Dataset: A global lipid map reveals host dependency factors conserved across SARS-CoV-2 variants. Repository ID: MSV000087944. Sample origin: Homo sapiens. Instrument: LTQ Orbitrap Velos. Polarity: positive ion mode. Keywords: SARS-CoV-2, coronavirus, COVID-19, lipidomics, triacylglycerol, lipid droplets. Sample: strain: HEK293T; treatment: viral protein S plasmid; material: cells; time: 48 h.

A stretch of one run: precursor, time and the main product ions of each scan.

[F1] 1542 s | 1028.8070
764.7107 <100>
996.9457 <58>
504.4613 <44>
1011.0177 <32>
968.4950 <32>
746.6290 <31>
998.9338 <29>
996.0471 <29>
970.6677 <19>
1011.9357 <18>
845.7401 <18>
946.5659 <16>
830.5881 <11>
835.4516 <11>

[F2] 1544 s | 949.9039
399.3596 <100>
605.6005 <71>
338.3067 <19>
268.3010 <8>
949.9067 <3>

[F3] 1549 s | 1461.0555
885.5005 <100>
873.3828 <98>
871.5336 <66>
855.4658 <63>
887.5828 <55>
867.4125 <54>
869.5116 <39>
859.4509 <39>
899.5112 <33>
841.5801 <33>
853.5300 <29>
881.5450 <22>
1444.0645 <18>
589.4197 <14>

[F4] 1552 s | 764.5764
746.5562 <100>
764.5851 <39>
745.5779 <25>
623.5906 <6>
747.6122 <6>
663.4423 <6>
748.5373 <5>
706.5712 <5>
704.6743 <5>
721.5876 <4>
497.5449 <3>

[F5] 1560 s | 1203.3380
299.0627 <100>
359.0291 <71>
225.0436 <70>
149.0453 <66>
221.0852 <62>
355.0706 <59>
239.0953 <54>
285.0109 <42>
167.0562 <36>
360.0289 <33>
300.0635 <27>
281.0499 <25>
415.0385 <24>
341.0194 <23>

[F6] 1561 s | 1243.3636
1226.2480 <100>
1227.1150 <86>
1207.0740 <70>
622.4056 <50>
1225.0406 <42>
896.8149 <41>
1155.0087 <39>
803.4532 <36>
1102.4583 <36>
847.2349 <36>
1203.8179 <35>
923.9706 <35>
940.5929 <34>
1184.0668 <29>

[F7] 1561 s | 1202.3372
355.0709 <100>
299.0627 <86>
359.0294 <78>
239.0958 <62>
225.0437 <55>
221.0851 <53>
149.0453 <38>
429.0901 <35>
415.0379 <33>
281.0520 <32>
167.0559 <23>
285.0106 <22>
341.0188 <21>
418.9971 <10>

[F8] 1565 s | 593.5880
281.2830 <100>
353.3280 <78>
225.2167 <74>
337.3364 <55>
155.1738 <53>
575.7069 <44>
297.3284 <33>
127.1290 <29>
295.3027 <29>
141.1503 <28>
325.3671 <25>
280.2860 <24>
576.5348 <23>
253.2522 <20>

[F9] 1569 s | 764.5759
493.4545 <100>
746.6237 <50>
465.4380 <38>
745.6296 <36>
547.5747 <35>
521.5201 <33>
747.7363 <28>
575.5317 <23>
519.4380 <18>
495.4573 <11>
663.5772 <5>
603.7278 <4>
623.5868 <4>
706.7319 <3>

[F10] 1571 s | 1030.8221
948.8406 <100>
970.5464 <59>
766.6039 <46>
1013.0543 <39>
962.5688 <33>
847.8729 <27>
1013.9635 <25>
971.7338 <24>
972.7115 <24>
1000.8416 <21>
504.4111 <20>
988.6024 <16>
748.6510 <15>
747.6521 <15>

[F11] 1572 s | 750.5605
732.7723 <100>
707.5314 <92>
692.6700 <81>
364.4383 <64>
663.6134 <58>
390.3740 <53>
626.6708 <46>
387.4172 <45>
493.7368 <40>
392.3220 <39>
479.4850 <34>
507.4985 <28>
481.5765 <23>
733.6149 <20>

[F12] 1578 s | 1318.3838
1006.8555 <100>
1145.0168 <93>
1256.9459 <67>
1228.1505 <45>
1044.1049 <42>
1301.4482 <42>
898.4354 <36>
1285.8608 <21>

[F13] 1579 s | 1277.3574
429.1322 <100>
355.1057 <84>
430.2044 <45>
281.1931 <39>
341.1390 <34>
356.0906 <31>
505.1367 <30>
431.1653 <28>
283.2766 <22>
357.1245 <20>
503.0541 <19>
504.2551 <19>
327.1038 <14>
1260.8229 <14>

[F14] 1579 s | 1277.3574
355.0833 <100>
429.0720 <95>
356.1241 <48>
281.0328 <46>
503.1709 <45>
341.1031 <37>
504.2108 <25>
430.1480 <23>
282.0612 <22>
325.0895 <18>
342.0717 <12>
327.0989 <11>
267.0479 <11>
1243.8225 <9>

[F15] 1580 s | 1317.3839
1298.8813 <100>
1299.4883 <88>
1033.5239 <85>
1029.0325 <81>
1268.0139 <72>
1281.7568 <64>
979.2497 <50>
1297.3174 <37>
1257.7466 <26>
1185.1128 <23>
1009.7092 <16>

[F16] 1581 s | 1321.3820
1268.9679 <100>
1159.7560 <75>
1296.5179 <75>
1270.0957 <59>
1303.2008 <56>
1261.1097 <49>
1266.0510 <43>
1167.1359 <36>
771.5883 <29>

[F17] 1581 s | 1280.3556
354.9632 <100>
356.1423 <77>
281.0600 <70>
357.1860 <50>
341.0352 <50>
429.0738 <50>
430.1548 <37>
324.9333 <33>
1262.1042 <33>
503.1802 <31>
1027.8932 <28>
431.1122 <26>
266.9781 <22>
283.1068 <21>

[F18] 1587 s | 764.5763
746.6458 <100>
493.5339 <63>
745.6751 <45>
521.5289 <33>
549.5018 <22>
519.4785 <18>
747.4948 <15>
495.5645 <14>
465.4635 <12>
547.5229 <11>
523.5956 <10>
507.4995 <9>
663.4918 <9>
467.5704 <8>

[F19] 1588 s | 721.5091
702.8787 <100>
703.6601 <99>
184.0549 <79>
437.3010 <78>
397.4388 <49>
595.3835 <44>
663.5427 <39>
623.6271 <37>
661.7402 <34>
678.6611 <25>
639.5494 <24>
636.4846 <24>
464.3835 <24>
379.1840 <24>

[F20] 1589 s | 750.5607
732.7779 <100>
692.5577 <73>
707.4584 <72>
626.6795 <34>
493.4890 <33>
690.4781 <27>
364.3086 <26>
387.3529 <25>
663.6502 <21>
652.6705 <20>
731.6665 <19>
607.4741 <19>
662.9275 <17>
507.4169 <16>

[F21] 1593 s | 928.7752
910.7553 <100>
911.8712 <33>
643.5930 <13>
496.3008 <12>
672.6934 <11>
690.7001 <11>
868.8649 <10>
796.8032 <10>
671.8786 <9>
617.6573 <9>
478.5001 <8>
898.7563 <8>
745.8714 <6>
615.5940 <6>

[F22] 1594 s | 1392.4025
1375.0653 <100>
1376.2065 <85>
1112.7445 <81>
824.5182 <54>
1319.1083 <36>
464.4065 <32>
1271.2057 <25>
995.8611 <20>
841.5989 <20>
1233.2977 <17>
1332.7921 <13>
1340.0637 <10>

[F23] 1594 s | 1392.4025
1375.0609 <100>
1374.1989 <61>
890.7606 <35>
673.5411 <34>
795.5759 <31>
1352.7574 <25>
1340.9894 <25>
1032.8879 <23>
1029.7080 <23>
1286.1027 <20>
357.2790 <18>
823.3861 <14>
1031.7687 <14>
809.4623 <12>

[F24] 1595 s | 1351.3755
1219.7551 <100>
1298.9974 <49>
1334.0530 <44>
655.5284 <40>
744.6428 <40>
350.1676 <34>
1304.1272 <31>
508.3702 <30>
951.0072 <29>
1002.8409 <29>
1304.9399 <27>
415.0274 <26>
1302.2069 <26>
1336.6981 <18>

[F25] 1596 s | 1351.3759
1333.8230 <100>
1045.0669 <43>
772.6719 <39>
1306.2693 <27>
682.4083 <24>
1292.8921 <18>
1106.9568 <17>

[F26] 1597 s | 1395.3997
1376.9438 <100>
950.7151 <45>
901.5636 <40>
980.8335 <26>
819.4459 <21>
1361.2660 <16>
1374.3307 <14>
820.5023 <10>
846.0438 <8>

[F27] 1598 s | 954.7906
954.7817 <100>
894.8390 <15>
718.7537 <13>
895.7702 <13>
690.5840 <9>
700.6796 <9>
771.9246 <8>
476.3841 <8>
936.2090 <7>
672.6960 <7>
937.1128 <6>
504.5263 <5>
896.6464 <4>
886.4863 <3>

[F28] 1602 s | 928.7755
910.7164 <100>
911.8312 <23>
643.6479 <12>
645.7581 <10>
869.7642 <9>
672.4606 <9>
868.7098 <9>
690.5280 <9>
909.8699 <7>
796.5472 <7>
745.7581 <6>
664.5150 <6>
646.4562 <5>
675.3901 <5>

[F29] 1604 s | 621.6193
603.6337 <100>
309.3666 <67>
338.3698 <57>
155.0810 <54>
225.2506 <54>
239.2366 <54>
381.4401 <48>
365.3141 <48>
183.1711 <44>
263.2990 <37>
141.1154 <37>
353.3962 <36>
169.1209 <35>
297.3478 <35>

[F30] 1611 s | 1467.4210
1449.2191 <100>
875.4584 <55>
543.3907 <50>
1425.1085 <45>
1213.7230 <22>
844.3518 <20>
571.0233 <19>
1212.6066 <19>
860.0466 <15>
589.7863 <5>

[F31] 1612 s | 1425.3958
1408.3418 <100>
850.6023 <72>
825.6039 <49>
1126.6049 <23>
851.6031 <21>
326.0041 <21>
832.6572 <20>
822.5895 <18>
1271.5431 <16>
876.9884 <16>
1140.2817 <15>
577.5719 <14>
879.6580 <11>
875.5985 <6>

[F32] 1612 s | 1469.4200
1214.6790 <100>
875.7330 <71>
762.7192 <43>
934.6307 <42>
789.0818 <30>
1187.9629 <28>
1337.2312 <24>
1407.8062 <19>
1070.4652 <18>
1451.9584 <18>
1413.0857 <17>
946.8138 <16>
903.3699 <16>
880.7955 <14>

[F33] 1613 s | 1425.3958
1408.3630 <100>
1407.2697 <56>
575.5588 <48>
576.6578 <37>
604.6594 <32>
849.4277 <29>
876.5614 <28>
1372.3798 <26>
850.6124 <21>
1311.1664 <21>
1373.3070 <19>
847.7578 <19>
1390.4640 <18>
1379.2477 <17>

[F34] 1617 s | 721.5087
703.7531 <100>
702.7651 <49>
184.1323 <38>
397.4144 <31>
437.2307 <31>
639.3661 <29>
580.5182 <28>
663.3142 <26>
364.3403 <24>
365.3465 <23>
652.9990 <21>
465.3793 <18>
661.6796 <18>
623.6356 <17>

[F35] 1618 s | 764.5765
746.6736 <100>
745.6329 <44>
493.5703 <35>
623.6104 <21>
747.7217 <14>
663.7458 <13>
706.6281 <13>
705.7703 <12>
521.4565 <9>
679.7275 <9>
507.5501 <7>
663.0590 <7>
704.6880 <7>
549.7818 <7>

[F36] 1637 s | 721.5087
703.8296 <100>
663.7105 <38>
397.3816 <31>
184.0795 <24>
661.5909 <19>
704.9457 <19>
437.3060 <18>
633.5420 <17>
465.5298 <16>
639.4768 <15>
522.9224 <14>
554.6404 <12>
653.1323 <11>
185.0942 <10>

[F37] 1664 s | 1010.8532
746.7382 <100>
950.8743 <56>
993.1479 <45>
504.4528 <31>
952.8856 <29>
951.8520 <26>
728.0774 <17>
728.7985 <16>
828.0422 <12>
992.0383 <12>
994.0010 <10>
626.6663 <9>
825.9886 <9>
1001.2875 <9>

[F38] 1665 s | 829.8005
523.8673 <100>
571.2153 <76>
570.5787 <51>
569.9144 <16>
812.8170 <8>

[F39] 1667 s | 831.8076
571.5898 <100>
572.5523 <90>
570.6226 <31>
524.5167 <25>
525.5027 <18>
523.4972 <10>
814.7870 <8>
813.9142 <4>

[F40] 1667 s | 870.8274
852.1464 <100>
638.3883 <59>
672.7380 <43>
810.6450 <43>
607.5147 <41>
575.6003 <37>
824.0337 <33>
687.3788 <26>
389.3388 <26>
816.0345 <26>
797.0118 <25>
588.5093 <25>
852.8450 <24>
770.6400 <24>

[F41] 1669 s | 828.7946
569.8406 <100>
571.5477 <30>
599.5853 <20>
523.5700 <17>
545.5618 <14>
572.5622 <11>
600.5812 <9>
573.5682 <7>
546.5484 <6>
549.5671 <4>
568.7368 <3>

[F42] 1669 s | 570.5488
272.3255 <100>
225.2189 <52>
328.3736 <16>
299.2872 <12>
135.1163 <12>
123.1163 <7>
149.1362 <7>
137.1066 <6>
207.2384 <5>
121.1064 <5>
163.1804 <4>
153.1617 <3>

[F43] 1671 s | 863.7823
564.5756 <100>
592.6842 <54>
846.8945 <34>
563.5851 <28>
575.8146 <27>
604.7141 <25>
576.6007 <24>
581.6957 <23>
603.5933 <20>
845.8078 <18>
805.8941 <9>
591.6540 <9>
803.8292 <9>
590.6873 <9>

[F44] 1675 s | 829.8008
571.6193 <100>
570.6493 <51>
524.5532 <22>
523.5509 <13>
573.5350 <10>
572.5406 <9>
813.8356 <6>
574.6408 <4>
575.6548 <3>

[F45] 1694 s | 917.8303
857.8143 <100>
807.8741 <25>
568.4705 <21>
900.0081 <20>
381.3596 <20>
882.7541 <18>
710.7837 <18>
577.3942 <16>
597.6150 <14>
828.8072 <12>
585.4484 <10>
743.3435 <10>
633.6780 <10>
535.1718 <9>

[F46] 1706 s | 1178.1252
1178.1277 <100>
130.9038 <5>
131.0152 <5>
1160.1134 <1>
131.1265 <1>
840.8283 <1>

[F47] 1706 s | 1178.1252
1160.4294 <100>
841.0867 <82>
1161.4150 <67>
1162.3845 <31>
842.1396 <18>
914.1195 <14>
605.8601 <10>

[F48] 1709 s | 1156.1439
605.6992 <100>
606.3582 <65>
338.3617 <10>
1138.2666 <6>
268.3298 <3>

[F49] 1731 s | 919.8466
919.8372 <100>
620.6852 <43>
606.5650 <27>
902.9047 <24>
619.6723 <22>
618.6873 <22>
646.6323 <20>
632.7103 <18>
592.5850 <16>
578.6498 <14>
617.6483 <12>
605.6676 <12>
604.6474 <11>
591.5969 <9>

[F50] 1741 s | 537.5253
281.2428 <100>
263.2940 <30>
297.2529 <27>
141.0887 <18>
155.1687 <17>
99.0523 <15>
299.3390 <12>
113.1366 <12>
169.1656 <10>
519.5878 <7>
183.0915 <7>
257.2856 <6>
282.3370 <5>
309.3284 <5>

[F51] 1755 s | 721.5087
663.4708 <100>
661.3633 <93>
702.6827 <86>
703.6200 <78>
184.0573 <74>
397.2283 <36>
581.4706 <36>
338.3821 <33>
653.1734 <33>
623.6393 <30>
252.2220 <26>
548.4482 <26>
423.6746 <26>
685.4272 <22>

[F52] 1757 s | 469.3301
329.1570 <100>
387.0404 <11>
409.2990 <10>
411.2763 <8>
451.3431 <8>
329.8070 <6>
170.9967 <6>
452.4320 <6>
384.1676 <5>
209.1684 <3>
207.0924 <3>

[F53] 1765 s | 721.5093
703.6133 <100>
702.9412 <60>
663.2660 <58>
661.6449 <41>
636.3321 <38>
184.1375 <37>
437.3006 <31>
639.3591 <30>
685.7950 <30>
677.6755 <24>
655.9947 <24>
653.4036 <23>
704.3943 <23>
338.3987 <23>

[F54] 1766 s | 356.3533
356.3559 <100>
324.2780 <15>
102.1233 <10>
264.3065 <8>
208.1927 <8>
106.0902 <8>
299.0995 <7>
177.2002 <6>
210.1767 <5>
257.2546 <5>
143.1218 <4>
329.0856 <4>
274.3302 <2>
114.1321 <2>

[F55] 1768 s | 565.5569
309.3299 <100>
281.3261 <62>
297.3310 <61>
169.1332 <35>
155.1743 <35>
253.2655 <31>
183.2189 <26>
239.2429 <23>
113.1341 <21>
141.1147 <21>
225.1570 <20>
127.1315 <20>
547.4774 <18>
197.1511 <16>

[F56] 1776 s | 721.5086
661.6284 <100>
703.0296 <82>
397.3604 <69>
663.5895 <65>
364.3157 <58>
184.0720 <56>
366.3582 <53>
636.3887 <51>
639.0443 <48>
703.9291 <36>
633.4750 <32>
465.4008 <27>
365.3331 <26>
503.0513 <26>

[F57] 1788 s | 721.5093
663.4481 <100>
437.1379 <99>
703.6725 <96>
639.0727 <63>
661.5967 <63>
653.1751 <56>
595.2286 <48>
677.2994 <46>
184.0741 <42>
704.6092 <41>
397.3759 <34>
438.2940 <30>
601.5928 <29>
702.9257 <28>

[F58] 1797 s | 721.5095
703.0408 <100>
639.4023 <100>
704.0074 <80>
184.2164 <80>
663.4057 <74>
366.4212 <70>
437.3203 <70>
685.4877 <70>
660.6806 <68>
661.4086 <55>
653.3233 <53>
574.6030 <52>
464.8567 <47>
397.3495 <46>

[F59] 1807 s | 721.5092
663.7625 <100>
366.2323 <84>
437.1763 <67>
636.3011 <66>
653.2922 <56>
702.7652 <51>
703.5364 <47>
595.3683 <46>
397.3162 <44>
704.6628 <36>
364.4106 <35>
571.3474 <34>
660.9052 <33>
639.3121 <28>

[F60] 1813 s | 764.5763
746.5515 <100>
747.6141 <20>
706.0245 <17>
745.6841 <16>
679.3727 <16>
703.8669 <13>
683.3356 <13>
357.3763 <12>
733.5449 <10>
647.2558 <8>
748.4365 <7>
663.3804 <7>
685.1757 <7>
682.1982 <7>
